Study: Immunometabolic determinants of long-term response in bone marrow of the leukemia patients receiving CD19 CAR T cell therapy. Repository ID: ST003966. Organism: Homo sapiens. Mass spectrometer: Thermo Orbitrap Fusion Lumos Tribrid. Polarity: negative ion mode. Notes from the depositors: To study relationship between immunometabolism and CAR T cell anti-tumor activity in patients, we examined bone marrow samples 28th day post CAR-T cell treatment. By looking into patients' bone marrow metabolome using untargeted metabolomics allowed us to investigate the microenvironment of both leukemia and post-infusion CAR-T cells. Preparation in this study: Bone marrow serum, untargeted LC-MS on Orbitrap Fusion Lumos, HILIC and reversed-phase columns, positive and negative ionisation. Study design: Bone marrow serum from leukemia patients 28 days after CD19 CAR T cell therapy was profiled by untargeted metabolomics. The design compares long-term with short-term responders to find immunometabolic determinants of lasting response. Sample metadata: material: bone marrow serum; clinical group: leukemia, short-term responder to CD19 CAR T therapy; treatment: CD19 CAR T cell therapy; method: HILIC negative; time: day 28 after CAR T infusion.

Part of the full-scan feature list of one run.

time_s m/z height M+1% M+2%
545 247.0936 2.5e5 - -
545 396.1149 1.3e5 - -
545 258.0384 8.2e4 - -
546 351.0571 6.4e5 13 -
546 343.9950 3.7e5 11 -
546 373.0390 2.9e5 - -
546 601.7782 2.8e5 67 -
547 445.0926 8.3e5 17 -
547 96.9762 3.9e5 - -
547 467.0745 2.7e5 18 -
547 129.0557 2.3e5 - -
547 174.9540 2.0e5 - -
547 156.9974 1.7e5 - -
547 484.1770 1.5e5 - -
547 178.9727 1.3e5 - -
548 386.2159 2.6e5 15 -
548 229.0830 1.4e5 - -
548 254.1123 1.2e5 - -
548 245.9837 1.2e5 - -
548 172.1092 4.3e5 - -
548 173.1295 1.0e5 - -
548 254.9912 7.8e4 - -
549 203.0672 1.2e6 - -
549 185.0568 7.9e5 - -
549 225.0493 5.2e5 - -
549 307.0525 1.2e5 - -
549 266.0881 1.0e5 - -
549 159.1139 1.0e6 7 -
549 155.0017 4.3e5 - -
549 241.1170 2.3e5 - -
549 334.1258 1.6e5 - -
549 215.0672 8.7e4 - -
550 271.0572 1.1e5 - -
550 289.0677 9.6e4 - -
550 171.0411 3.5e5 - -
550 211.0336 1.2e5 - -
551 296.0864 1.1e6 11 -
551 256.0939 2.7e5 - -
551 378.0897 1.7e5 15 -
551 303.1311 1.3e5 - -
552 73.0297 5.2e5 - -
552 233.0779 2.4e5 - -
552 187.1201 9.3e4 - -
552 355.0884 2.4e5 14 -
552 309.1709 1.2e5 - -
552 117.0557 1.0e5 - -
553 293.1759 8.2e5 17 -
553 96.9696 5.7e5 - -
553 196.9943 3.4e5 - -
553 78.9590 3.0e5 - -
553 232.9247 2.4e5 - -
553 236.1054 2.1e5 - -
553 221.1547 1.5e5 20 -
553 242.1762 1.3e5 - -
553 174.9539 1.2e5 - -
553 263.9399 1.0e5 - -
554 333.0593 5.8e5 - -
554 317.1103 4.6e5 - -
554 339.0923 8.7e4 - -
554 302.0251 4.6e5 - -
554 260.0888 1.9e5 - -
555 280.0431 1.2e6 7 9
555 201.0517 2.3e5 - -
555 337.1108 1.4e5 - -
555 159.0234 1.3e5 - -
555 241.0443 9.0e4 - -
555 350.1560 9.0e4 - -
555 255.1075 9.2e5 8 -
555 369.1981 7.3e5 12 -
555 112.9373 5.3e5 - -
555 293.0633 2.4e5 - -
555 156.0778 1.6e5 - -
555 347.2162 1.5e5 - -
555 271.0814 8.5e4 - -
555 174.1014 8.4e4 - -
556 293.0538 6.8e5 - -
556 227.1014 6.4e5 7 -
556 236.0235 4.6e5 - -
556 341.1921 4.0e5 - -
556 233.0780 2.8e5 - -
556 313.1860 2.1e5 - -
556 315.0359 1.2e5 - -
556 572.2809 1.0e5 - -
556 200.9452 8.6e4 - -
556 241.0862 8.5e4 - -
556 228.0626 7.9e4 - -
557 265.0476 3.7e5 - -
557 320.0626 1.8e5 - -
557 302.0519 1.5e5 - -
557 260.8733 8.6e4 - -
557 133.0142 1.2e6 5 -
557 369.0393 7.0e5 - -
557 111.0088 4.4e5 - -
557 114.0275 2.1e5 - -
557 194.0387 1.7e5 - -
557 88.9881 1.6e5 - -
557 113.0213 1.5e5 - -
557 173.0092 1.2e5 - -
557 488.9892 1.0e5 - -
558 470.6696 3.7e5 48 -
558 196.9761 3.1e5 - -
558 115.0036 1.3e5 - -
558 330.8419 8.2e4 - -
558 97.9593 4.5e5 - -
558 79.9573 4.2e5 - -
558 196.9316 4.0e5 - -
558 176.9170 3.5e5 - -
558 195.9268 3.5e5 - -
558 252.9149 3.3e5 - -
558 176.9336 1.5e5 - -
558 158.9391 1.5e5 - -
558 314.8771 1.4e5 - -
558 175.9370 1.2e5 - -
558 292.8954 9.1e4 - -
558 265.9194 8.1e4 - -
559 336.8590 3.6e5 - -
559 218.9052 2.0e5 - -
559 114.0276 1.7e5 - -
560 238.8915 2.6e5 - -
560 209.0302 2.1e5 - -
560 358.8408 1.7e5 - -
560 275.0885 1.6e5 - -
560 293.0450 1.2e5 - -
560 189.0517 1.1e5 - -
561 253.0322 5.3e5 6 10
561 195.0504 3.8e5 7 -
561 265.0476 3.0e5 - -
561 260.8733 3.0e5 - -
561 132.0302 1.9e5 - -
561 293.0538 1.8e5 - -
561 251.0320 1.8e5 - -
561 299.1701 1.8e5 12 -
561 287.0295 1.6e5 - -
561 146.0458 1.6e5 - -
561 145.0619 1.4e5 - -
561 178.9632 1.2e5 - -
561 236.1055 1.1e5 - -
561 313.1859 1.1e5 - -
561 251.0786 9.6e4 - -
561 145.0506 9.4e4 - -
561 182.0320 8.0e4 - -
561 336.8689 8.0e4 - -
561 227.1013 5.4e5 9 -
561 216.9189 1.7e5 - -
561 319.0633 1.4e5 - -
561 275.0142 1.1e5 - -
561 273.0139 1.0e5 - -
561 265.0569 8.8e4 - -
561 261.0728 8.3e4 - -
562 213.0856 4.3e5 8 -
562 75.0087 3.6e5 - -
562 119.0170 2.6e5 - -
562 168.0778 2.0e5 8 -
562 318.0944 1.8e5 - -
562 255.1075 9.8e4 - -
562 78.9590 2.8e5 - -
562 200.9451 2.4e5 - -
562 302.1471 2.3e5 - -
562 166.9837 1.0e5 - -
562 305.0476 1.0e5 - -
562 311.0015 9.8e4 - -
562 179.0382 9.6e4 - -
562 221.0602 9.0e4 - -
563 96.9694 4.8e5 - -
563 208.9346 1.2e5 - -
563 435.0454 9.0e4 - -
563 156.9975 8.6e4 - -
563 172.9579 7.4e5 - -
563 274.1409 5.9e5 11 -
563 296.1228 2.3e5 - -
563 232.9247 2.3e5 - -
563 154.9474 1.8e5 - -
563 96.9762 1.6e5 - -
563 128.0353 1.1e5 - -
563 229.0467 8.8e4 - -
563 247.0572 8.4e4 - -
564 260.1252 1.6e5 - -
564 282.1072 7.9e4 - -
565 318.0200 4.9e5 10 8
565 175.0183 1.4e5 - -
565 120.0124 1.2e6 3 5
565 358.9659 3.6e5 8 16
565 96.9696 3.2e5 - -
565 75.0089 3.2e5 - -
565 74.0069 2.4e5 - -
565 151.9845 2.1e5 - -
565 336.9845 2.0e5 9 15
565 380.9478 2.0e5 - -
565 147.0299 1.3e5 - -
565 117.9968 8.1e4 - -
566 501.0228 4.0e5 13 14
566 523.0048 3.3e5 16 17
566 276.9724 1.1e5 - -
566 86.0247 9.0e4 - -
566 358.9760 1.5e5 - -
566 544.9869 1.4e5 22 19
567 380.9577 1.6e5 - -
568 343.0017 4.2e5 10 9
569 341.9661 8.7e4 - -
569 368.0592 1.2e6 12 8
